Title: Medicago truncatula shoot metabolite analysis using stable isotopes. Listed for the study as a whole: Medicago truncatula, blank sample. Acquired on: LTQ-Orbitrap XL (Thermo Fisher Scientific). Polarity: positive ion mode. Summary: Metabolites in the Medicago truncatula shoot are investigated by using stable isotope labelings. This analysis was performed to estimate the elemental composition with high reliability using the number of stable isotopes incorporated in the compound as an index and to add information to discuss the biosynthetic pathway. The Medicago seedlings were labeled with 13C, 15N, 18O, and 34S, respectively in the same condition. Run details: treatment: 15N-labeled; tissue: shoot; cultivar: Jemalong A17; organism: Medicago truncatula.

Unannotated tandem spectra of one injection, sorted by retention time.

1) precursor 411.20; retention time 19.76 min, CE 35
mass/charge	Relative intensity [%]
174.97	5
185.08	14
201.10	29
203.07	78
231.16	16
249.23	56
255.23	4
291.25	13
321.34	6
327.18	56
330.41	4
347.05	10
348.27	8
351.39	12
353.25	16
355.22	100
366.21	5
367.26	14
375.26	3
393.36	86
394.62	3
395.63	5

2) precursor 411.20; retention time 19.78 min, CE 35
mass/charge	Relative intensity [%]
175.14	7
185.14	8
201.05	23
203.08	79
231.13	21
233.23	7
249.15	62
291.23	8
306.80	5
321.49	6
327.23	48
329.58	4
344.75	4
347.21	12
348.27	23
349.34	4
351.17	14
353.34	21
355.20	94
365.19	7
367.27	11
375.39	6
391.63	3
393.28	100
394.52	6
395.23	3
402.29	4

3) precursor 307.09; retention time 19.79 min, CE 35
mass/charge	Relative intensity [%]
175.10	4
261.12	23
289.07	100

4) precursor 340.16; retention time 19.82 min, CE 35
mass/charge	Relative intensity [%]
105.00	4
127.11	3
231.03	24
248.97	18
287.00	18
304.90	100

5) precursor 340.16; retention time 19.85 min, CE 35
mass/charge	Relative intensity [%]
104.98	3
230.99	26
248.48	5
249.13	15
286.95	18
304.91	100

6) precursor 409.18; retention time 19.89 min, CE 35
mass/charge	Relative intensity [%]
136.21	4
143.07	4
185.13	16
201.12	10
203.20	100
229.13	21
230.05	4
231.27	5
247.06	22
276.44	5
289.02	15
306.05	4
306.80	4
318.34	5
319.33	8
323.22	10
328.10	5
345.13	17
346.22	17
347.08	7
349.17	9
363.32	4
364.69	7
365.31	93
377.28	11
391.18	29
393.66	8
399.64	6

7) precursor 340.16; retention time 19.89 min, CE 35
mass/charge	Relative intensity [%]
105.05	4
126.98	4
231.07	23
249.05	15
287.14	17
305.00	100

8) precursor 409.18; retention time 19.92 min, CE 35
mass/charge	Relative intensity [%]
185.15	11
201.19	8
203.14	38
214.87	4
223.19	4
226.98	3
229.05	10
247.20	13
289.18	7
318.91	3
322.68	4
323.39	5
332.71	4
345.22	14
346.16	31
347.05	4
349.39	7
363.22	8
364.18	4
365.27	100
377.21	18
390.69	13
391.32	24
393.31	6
399.95	17

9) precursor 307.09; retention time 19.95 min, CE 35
mass/charge	Relative intensity [%]
175.18	4
261.11	28
289.08	100

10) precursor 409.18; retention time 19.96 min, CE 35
mass/charge	Relative intensity [%]
185.10	10
195.16	6
201.17	6
203.00	31
223.23	8
229.04	14
247.15	15
289.27	7
303.39	8
327.14	5
344.40	13
345.43	46
346.17	44
347.30	6
349.22	12
359.11	6
363.10	23
364.12	8
365.33	100
373.23	15
376.23	10
377.18	24
387.26	5
391.14	74
392.47	14
393.39	14
399.55	10
400.36	11

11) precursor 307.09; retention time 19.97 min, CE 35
mass/charge	Relative intensity [%]
175.13	5
261.12	27
262.18	9
289.07	100
290.08	26

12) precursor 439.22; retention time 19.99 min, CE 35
mass/charge	Relative intensity [%]
155.10	7
173.13	18
191.20	10
361.37	26
362.19	100
393.05	3
393.99	9
403.04	7
421.15	14

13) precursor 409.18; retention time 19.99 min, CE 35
mass/charge	Relative intensity [%]
185.09	35
203.17	34
223.14	7
227.00	8
229.09	9
247.15	26
287.27	9
343.28	7
345.10	42
346.12	49
347.19	9
359.23	8
362.60	9
363.28	22
364.10	18
365.15	89
373.04	9
375.18	8
377.28	27
379.27	15
381.24	10
387.22	10
391.14	100
392.15	11
393.15	23
393.86	12
399.69	27
400.63	11

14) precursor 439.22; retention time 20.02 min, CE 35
mass/charge	Relative intensity [%]
155.22	13
173.14	42
191.11	24
305.20	3
307.03	5
361.72	41
362.35	100
377.09	3
392.66	5
393.44	3
394.09	19
395.24	4
401.81	3
403.09	16
407.24	9
421.00	34
423.09	4

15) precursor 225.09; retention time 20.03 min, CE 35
mass/charge	Relative intensity [%]
121.04	42
165.04	32
183.14	3
183.95	3
207.00	100

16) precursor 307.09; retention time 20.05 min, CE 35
mass/charge	Relative intensity [%]
175.22	4
261.11	27
289.06	100

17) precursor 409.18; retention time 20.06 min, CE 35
mass/charge	Relative intensity [%]
185.09	96
201.14	20
203.08	34
246.42	11
247.17	35
273.21	10
289.31	26
305.15	9
319.20	24
338.83	10
344.55	9
346.38	12
347.35	12
349.13	17
361.41	8
363.15	58
364.11	8
365.28	48
367.39	7
374.88	15
377.19	16
379.24	45
387.39	8
390.48	18
391.23	100
392.15	9
393.23	13
399.70	31

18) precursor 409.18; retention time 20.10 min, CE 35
mass/charge	Relative intensity [%]
185.17	50
201.19	16
203.13	59
229.22	16
247.24	66
287.21	8
289.28	14
319.31	9
327.33	9
345.12	41
346.11	13
347.42	9
348.51	12
349.32	11
350.73	8
353.11	17
363.29	49
365.23	22
372.28	14
373.52	10
375.29	18
377.21	100
379.44	17
383.62	9
390.75	65
391.38	82
392.65	16
400.36	17

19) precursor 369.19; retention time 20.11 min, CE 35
mass/charge	Relative intensity [%]
147.05	3
149.11	4
163.28	3
189.10	23
191.25	8
207.10	68
225.22	4
249.16	8
267.21	19
297.35	5
309.08	7
318.03	4
325.32	4
327.28	9
332.09	6
333.04	10
335.89	5
337.13	76
344.91	6
346.19	8
347.21	3
351.23	58
352.45	8
353.58	19
354.78	4
359.95	100
360.80	10

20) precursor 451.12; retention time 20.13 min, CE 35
mass/charge	Relative intensity [%]
271.15	29
289.06	51
313.04	11
331.15	28
333.18	6
353.81	7
361.21	16
370.31	9
379.44	5
386.41	5
387.19	5
389.33	7
397.13	9
405.28	21
407.24	12
415.25	20
419.26	16
421.36	10
422.80	6
427.89	7
429.03	5
430.85	5
432.57	19
433.30	100
434.36	14
435.14	7
436.98	6
441.82	19

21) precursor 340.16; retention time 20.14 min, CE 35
mass/charge	Relative intensity [%]
230.97	12
248.98	100
304.94	5
321.96	3
322.73	34

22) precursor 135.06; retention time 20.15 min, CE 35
mass/charge	Relative intensity [%]
88.92	100
107.01	6
117.03	12

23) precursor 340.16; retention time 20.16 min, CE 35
mass/charge	Relative intensity [%]
231.02	10
248.99	100
307.22	4
321.21	9
322.16	7
322.79	36

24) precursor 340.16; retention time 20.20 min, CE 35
mass/charge	Relative intensity [%]
231.10	6
248.91	100
307.15	4
321.28	5
322.11	4
322.78	33

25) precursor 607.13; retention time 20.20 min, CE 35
mass/charge	Relative intensity [%]
255.09	100
431.21	12

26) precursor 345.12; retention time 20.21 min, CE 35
mass/charge	Relative intensity [%]
206.13	11
223.12	5
227.24	14
229.08	5
241.13	42
259.24	27
271.04	33
283.28	7
299.23	6
301.20	100
313.01	6
326.40	5
327.21	19
335.83	7

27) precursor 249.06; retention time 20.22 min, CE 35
mass/charge	Relative intensity [%]
123.11	3
127.10	29
144.99	29
160.99	4
171.12	3
177.24	5
189.09	5
202.55	3
203.23	9
205.23	5
207.03	6
213.09	11
219.25	4
221.18	12
231.09	100
232.25	3
233.50	4

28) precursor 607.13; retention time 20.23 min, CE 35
mass/charge	Relative intensity [%]
255.14	100
256.14	14
431.13	11

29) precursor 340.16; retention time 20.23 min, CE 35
mass/charge	Relative intensity [%]
231.13	8
248.97	100
322.71	28

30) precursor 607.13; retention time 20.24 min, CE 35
mass/charge	Relative intensity [%]
255.19	100
256.20	15
431.20	9

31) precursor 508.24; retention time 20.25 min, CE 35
mass/charge	Relative intensity [%]
173.26	8
189.20	17
191.21	58
207.11	60
225.13	9
231.02	7
249.10	10
315.24	6
331.35	4
401.25	4
419.06	23
436.29	11
437.08	77
445.18	3
455.01	92
472.38	7
473.10	9
490.09	100
499.21	4

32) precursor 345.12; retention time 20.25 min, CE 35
mass/charge	Relative intensity [%]
127.11	3
167.04	3
205.00	3
206.26	8
227.13	17
229.13	5
241.21	42
259.18	28
271.10	39
283.28	6
299.12	6
300.22	3
301.24	100
313.20	4
327.07	23
328.88	3
336.49	6

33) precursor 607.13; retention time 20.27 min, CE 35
mass/charge	Relative intensity [%]
255.15	100
256.25	11
431.15	10

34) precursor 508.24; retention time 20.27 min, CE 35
mass/charge	Relative intensity [%]
173.21	8
189.20	16
191.15	61
207.14	53
225.01	10
231.08	4
249.08	9
273.27	3
331.37	3
401.25	6
419.10	21
437.05	93
455.06	85
473.22	7
476.23	3
490.11	100
498.70	4

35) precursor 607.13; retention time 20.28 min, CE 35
mass/charge	Relative intensity [%]
255.19	100
256.13	15
431.10	10

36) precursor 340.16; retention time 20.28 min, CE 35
mass/charge	Relative intensity [%]
230.98	7
248.97	100
322.70	34

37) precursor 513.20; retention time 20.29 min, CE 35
mass/charge	Relative intensity [%]
245.13	5
289.19	10
427.27	6
451.33	5
469.30	100
495.22	19

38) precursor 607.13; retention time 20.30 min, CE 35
mass/charge	Relative intensity [%]
255.16	100
256.22	15
431.16	12

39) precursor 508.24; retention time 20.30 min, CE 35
mass/charge	Relative intensity [%]
149.19	4
173.21	9
189.13	23
191.12	75
207.10	68
224.35	3
225.24	9
231.09	9
249.07	11
331.26	6
401.14	9
419.11	27
427.44	3
436.44	20
437.12	93
455.08	92
462.30	3
464.27	4
472.39	7
473.04	10
475.65	3
476.35	5
489.49	15
490.15	100
491.28	8
498.95	4

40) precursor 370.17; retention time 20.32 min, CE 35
mass/charge	Relative intensity [%]
177.05	13
233.25	4
325.28	5
335.15	100
351.45	6
352.75	72
361.04	3

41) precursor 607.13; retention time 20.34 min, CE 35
mass/charge	Relative intensity [%]
255.16	100
431.15	12

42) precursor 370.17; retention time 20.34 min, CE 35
mass/charge	Relative intensity [%]
177.12	12
233.26	8
324.37	6
325.13	9
335.13	100
351.47	6
352.78	67

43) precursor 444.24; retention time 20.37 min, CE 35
mass/charge	Relative intensity [%]
128.85	3
254.68	3
265.08	52
273.00	8
280.64	4
308.33	6
309.01	16
390.62	4
398.25	6
399.21	3
425.70	10
426.66	100
428.01	7
434.96	11

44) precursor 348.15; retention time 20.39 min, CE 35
mass/charge	Relative intensity [%]
243.06	100
260.72	7

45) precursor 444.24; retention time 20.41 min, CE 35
mass/charge	Relative intensity [%]
246.30	7
264.26	11
265.06	97
272.75	13
280.82	8
303.47	8
309.09	53
343.28	9
362.18	9
365.67	16
371.48	8
383.12	9
390.94	17
398.36	16
399.22	16
400.24	13
401.34	8
407.96	8
412.10	12
413.24	8
414.08	8
415.78	8
418.95	8
426.12	80
426.92	100
427.99	18
435.15	16
435.86	11

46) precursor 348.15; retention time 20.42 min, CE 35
mass/charge	Relative intensity [%]
144.03	3
243.02	100
260.92	7
316.35	3
330.38	4

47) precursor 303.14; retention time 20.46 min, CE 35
mass/charge	Relative intensity [%]
107.11	4
133.17	4
140.92	13
152.21	10
163.16	10
173.36	4
185.15	40
215.32	5
231.26	5
243.31	12
245.11	8
256.42	8
257.26	16
258.33	11
259.27	5
260.20	6
261.44	11
267.38	10
272.73	4
274.63	8
275.33	8
284.60	10
285.22	100
286.21	22
287.39	5
289.18	11
293.48	10
294.48	9

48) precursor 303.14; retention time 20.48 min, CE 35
mass/charge	Relative intensity [%]
105.29	7
141.13	35
145.00	14
165.19	7
175.24	10
185.04	56
188.52	6
201.32	10
218.31	7
222.66	6
225.00	9
231.50	9
241.43	6
243.09	15
243.74	7
249.33	7
250.19	8
257.37	33
261.01	28
262.05	6
272.31	6
274.29	17
275.31	18
285.17	100
286.22	14
287.29	8
289.71	17
293.93	19

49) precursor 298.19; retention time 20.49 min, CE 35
mass/charge	Relative intensity [%]
119.07	5
279.47	5
280.78	100
289.57	4

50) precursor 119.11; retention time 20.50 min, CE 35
mass/charge	Relative intensity [%]
59.97	5
63.05	100
69.07	3
72.29	5
72.96	33
74.99	9
89.88	9
91.05	8
98.36	15
100.97	45
102.07	40
107.36	12
110.05	5

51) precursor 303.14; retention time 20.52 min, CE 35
mass/charge	Relative intensity [%]
133.17	7
138.14	14
141.15	21
144.15	8
163.26	12
164.12	10
183.24	8
185.09	100
194.74	35
200.64	18
201.42	21
220.19	15
221.78	14
222.49	10
229.33	9
234.33	21
239.13	11
241.16	10
243.51	21
245.17	11
257.23	17
258.45	12
261.41	11
267.25	24
268.13	16
272.91	7
285.23	78
286.40	20
